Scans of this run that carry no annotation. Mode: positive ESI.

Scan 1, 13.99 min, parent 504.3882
-----
1) 104.1067;100
2) 504.3882;46
3) 132.1017;21
4) 105.1098;5
5) 86.0960;3
-----

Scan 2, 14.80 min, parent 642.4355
-----
1) 104.1068;100
2) 642.4349;55
3) 132.1018;22
-----

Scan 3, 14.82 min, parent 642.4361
-----
1) 104.1068;100
2) 642.4359;56
3) 132.1015;23
4) 640.4392;4
-----

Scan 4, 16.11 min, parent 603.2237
-----
1) 603.2230;100
2) 498.2056;32
3) 527.2083;23
4) 484.1883;5
-----

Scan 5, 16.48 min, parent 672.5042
-----
1) 672.5042;100
2) 104.1071;100
3) 132.1020;33
4) 83.0492;5
-----

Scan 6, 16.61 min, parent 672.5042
-----
1) 672.5030;100
2) 104.1068;98
3) 132.1017;31
4) 178.1066;5
-----

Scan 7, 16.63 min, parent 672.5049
-----
1) 672.5026;100
2) 104.1068;98
3) 132.1016;33
4) 178.1079;5
-----

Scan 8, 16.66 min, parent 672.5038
-----
1) 672.5032;100
2) 104.1070;91
3) 132.1019;32
4) 178.1076;5
5) 86.0966;4
-----

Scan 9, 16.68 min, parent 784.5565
-----
1) 784.5557;100
2) 104.1071;63
3) 132.1015;23
4) 91.0554;4
-----

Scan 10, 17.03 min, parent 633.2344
-----
1) 633.2336;100
2) 546.2263;31
3) 498.2052;28
4) 502.2351;11
5) 487.2122;5
-----

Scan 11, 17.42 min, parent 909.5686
-----
1) 184.0728;100
2) 909.5676;80
3) 459.3089;16
4) 104.1072;5
-----

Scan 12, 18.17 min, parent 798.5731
-----
1) 798.5717;100
2) 104.1071;93
3) 132.1021;35
-----

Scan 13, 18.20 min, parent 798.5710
-----
1) 798.5709;100
2) 104.1072;76
3) 132.1018;27
4) 184.0733;4
-----

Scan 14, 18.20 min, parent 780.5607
-----
1) 780.5612;100
2) 104.1070;59
3) 132.1020;37
4) 654.4568;16
5) 694.4882;14
6) 178.1073;4
-----

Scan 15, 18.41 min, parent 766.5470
-----
1) 104.1072;100
2) 766.5473;60
3) 764.5660;48
4) 132.1023;34
5) 333.2425;11
6) 105.1101;7
7) 746.5562;7
8) 86.0967;4
9) 161.1328;4
10) 178.1084;4
11) 257.1901;3
-----

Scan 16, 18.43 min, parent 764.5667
-----
1) 104.1070;100
2) 764.5652;59
3) 132.1021;34
4) 746.5560;8
5) 762.5491;7
6) 313.2737;4
-----

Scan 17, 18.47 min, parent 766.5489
-----
1) 104.1070;100
2) 766.5450;61
3) 132.1018;30
4) 764.5656;29
5) 105.1101;6
6) 313.2747;5
7) 86.0967;5
8) 746.5542;4
9) 333.2415;4
-----

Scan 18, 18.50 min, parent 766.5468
-----
1) 104.1070;100
2) 766.5450;75
3) 132.1019;36
4) 764.5660;32
5) 313.2737;8
6) 746.5574;4
-----

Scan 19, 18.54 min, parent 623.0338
-----
1) 540.0074;100
2) 393.9726;64
3) 331.9548;45
4) 455.9885;43
5) 413.9779;41
6) 351.9606;27
7) 289.9438;24
8) 269.9373;19
9) 333.9504;14
10) 125.9920;14
11) 353.9570;14
12) 373.9639;13
13) 395.9706;12
14) 186.9655;10
15) 287.9480;9
16) 247.9341;8
17) 245.9382;6
18) 227.9252;6
-----

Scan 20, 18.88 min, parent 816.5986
-----
1) 816.5977;100
2) 104.1072;90
3) 132.1021;33
4) 798.5885;17
5) 178.1081;4
-----

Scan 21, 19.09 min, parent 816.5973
-----
1) 816.5964;100
2) 104.1069;85
3) 132.1020;30
4) 798.5866;16
5) 814.5799;4
-----

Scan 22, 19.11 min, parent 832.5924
-----
1) 832.5919;100
2) 104.1069;52
3) 132.1017;36
4) 746.5195;17
5) 706.4872;7
6) 624.4457;7
7) 348.1651;7
8) 664.4781;4
9) 472.3647;4
10) 390.2132;2
-----

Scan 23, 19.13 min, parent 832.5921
-----
1) 832.5920;100
2) 104.1073;72
3) 132.1020;48
4) 746.5190;14
5) 706.4877;13
6) 624.4465;12
7) 276.1446;10
8) 348.1672;9
9) 472.3641;5
10) 664.4779;4
11) 390.2115;3
-----

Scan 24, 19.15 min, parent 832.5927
-----
1) 832.5920;100
2) 104.1072;68
3) 132.1021;46
4) 706.4880;17
5) 624.4482;11
6) 348.1659;10
7) 276.1441;9
8) 746.5196;9
9) 472.3647;5
10) 544.3837;4
11) 176.0921;4
12) 664.4813;3
13) 390.2135;3
14) 290.1600;2
-----

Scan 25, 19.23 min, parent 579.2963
-----
1) 579.2966;100
2) 564.2734;41
3) 422.2462;13
4) 477.2278;11
5) 508.2833;3
-----

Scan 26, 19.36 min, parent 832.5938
-----
1) 832.5909;100
2) 104.1071;47
3) 666.4572;32
4) 276.1437;9
5) 348.1658;8
6) 472.3651;4
-----

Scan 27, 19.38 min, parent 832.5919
-----
1) 832.5937;100
2) 104.1069;68
3) 132.1022;48
4) 666.4575;35
5) 276.1452;13
6) 348.1651;10
7) 472.3622;6
8) 544.3854;5
9) 176.0909;4
10) 390.2119;3
-----

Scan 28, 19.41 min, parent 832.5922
-----
1) 832.5917;100
2) 104.1071;72
3) 132.1021;53
4) 666.4573;32
5) 348.1654;14
6) 276.1451;12
7) 176.0920;6
8) 472.3638;6
9) 390.2123;4
-----

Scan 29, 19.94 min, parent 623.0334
-----
1) 105.0698;100
2) 540.0054;62
3) 393.9706;34
4) 455.9879;29
5) 331.9536;26
6) 413.9782;22
7) 289.9432;15
-----

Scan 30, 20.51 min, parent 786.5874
-----
1) 786.5871;100
2) 104.1069;75
3) 132.1020;23
4) 178.1081;4
-----

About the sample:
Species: Symbiodiniaceae
MS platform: impact II
Preparation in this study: Syringe samples from corals extracted with solvent; LC-MS/MS on a Bruker impact II QTOF.
Sample: material: cultured algae
Project: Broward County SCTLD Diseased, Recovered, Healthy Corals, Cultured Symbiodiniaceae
